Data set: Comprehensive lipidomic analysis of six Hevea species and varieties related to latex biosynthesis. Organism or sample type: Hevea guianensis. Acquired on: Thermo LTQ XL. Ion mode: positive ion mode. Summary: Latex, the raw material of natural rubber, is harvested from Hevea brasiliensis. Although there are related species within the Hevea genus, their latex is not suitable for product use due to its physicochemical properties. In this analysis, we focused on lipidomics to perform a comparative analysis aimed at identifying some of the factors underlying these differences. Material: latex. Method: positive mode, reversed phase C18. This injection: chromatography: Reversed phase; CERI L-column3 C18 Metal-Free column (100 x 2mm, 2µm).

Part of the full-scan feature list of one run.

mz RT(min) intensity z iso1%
415.0 0.40 6.5e3 - -
415.0 0.57 5.8e3 - -
1129.9 0.66 5.9e3 - -
227.0 1.09 7.0e3 - -
485.4 1.15 7.1e3 - -
499.4 1.15 5.5e3 - -
365.1 1.20 1.9e4 - -
599.4 1.29 4.1e4 1 29
713.4 1.34 4.2e4 1 42
216.1 1.34 1.6e4 - -
743.4 1.34 6.3e3 - -
882.6 1.38 1.4e4 1 53
996.6 1.43 6.7e3 - -
355.1 1.83 7.8e3 - -
1129.9 2.05 5.6e3 - -
850.5 2.28 5.8e3 - -
503.1 2.42 6.6e3 - -
567.4 2.51 6.4e3 - -
355.1 2.57 7.7e3 - -
415.2 2.85 1.2e5 1 28
281.1 2.85 6.2e4 1 16
460.3 2.88 6.6e3 - -
437.2 2.89 8.2e3 1 25
355.1 3.00 7.9e3 - -
281.1 3.38 8.4e3 - -
437.2 3.41 1.7e4 1 30
355.1 3.54 6.3e3 - -
281.1 3.68 5.7e3 - -
437.2 3.70 1.3e4 - -
415.2 3.70 1.1e4 - -
415.2 3.94 7.0e3 1 27
355.1 3.96 6.6e3 - -
355.1 4.02 6.1e3 - -
355.1 4.23 7.8e3 - -
1129.9 4.66 6.1e3 - -
299.1 5.26 5.8e3 - -
355.1 5.51 7.3e3 - -
1129.9 5.68 5.4e3 - -
355.1 5.77 8.1e3 - -
1129.9 6.82 5.6e3 - -
503.1 6.83 5.7e3 - -
415.0 7.00 5.8e3 - -
355.1 7.06 7.0e3 - -
1129.9 7.26 6.2e3 - -
503.1 7.35 6.2e3 - -
503.1 7.54 7.2e3 - -
355.1 7.58 7.7e3 - -
503.1 7.84 6.7e3 - -
503.1 8.28 6.4e3 - -
1129.9 8.30 6.0e3 - -
790.4 8.44 5.5e3 - -
355.1 8.48 7.8e3 - -
551.4 8.68 9.7e3 1 37
529.4 8.69 5.0e4 1 28
503.2 8.75 5.8e3 - -
595.2 8.90 6.7e3 - -
1129.9 8.90 5.4e3 - -
529.4 9.00 8.2e4 - -
503.1 9.00 5.9e3 - -
492.3 9.09 6.6e3 - -
530.4 9.12 1.8e5 1 16
551.4 9.12 6.4e4 1 30
528.4 9.12 4.0e4 - -
511.4 9.12 1.3e4 - -
567.4 9.12 1.3e4 - -
649.3 9.12 7.6e3 - -
571.4 9.12 6.4e3 - -
790.4 9.19 7.0e3 - -
529.4 9.21 7.0e5 - -
595.2 9.25 7.3e3 - -
503.1 9.28 6.4e3 1 41
355.1 9.36 8.1e3 - -
487.3 9.52 6.6e3 - -
487.3 9.66 6.9e3 - -
439.3 9.69 6.5e3 - -
340.3 9.75 9.8e3 - -
503.1 9.75 6.4e3 - -
440.4 9.80 1.4e4 - -
1039.5 9.99 5.7e3 - -
1011.5 10.02 1.5e4 - -
355.1 10.02 8.2e3 - -
1038.5 10.07 8.3e3 - -
1010.5 10.09 2.3e4 - -
299.1 10.11 5.8e3 - -
531.3 10.13 1.6e4 1 35
1012.5 10.13 5.6e3 - -
299.1 10.17 6.1e3 - -
355.1 10.22 8.1e3 - -
531.3 10.27 3.8e4 1 34
263.1 10.27 2.7e4 1 15
397.2 10.34 1.3e4 1 26
355.1 10.45 7.8e3 - -
341.1 10.55 6.5e3 - -
381.3 10.58 1.1e4 - -
481.3 10.58 7.5e3 - -
223.1 10.65 5.6e3 - -
341.1 10.71 5.5e3 - -
1260.6 10.72 1.5e4 - -
1258.6 10.76 4.2e4 - -
1261.6 10.79 5.6e3 - -
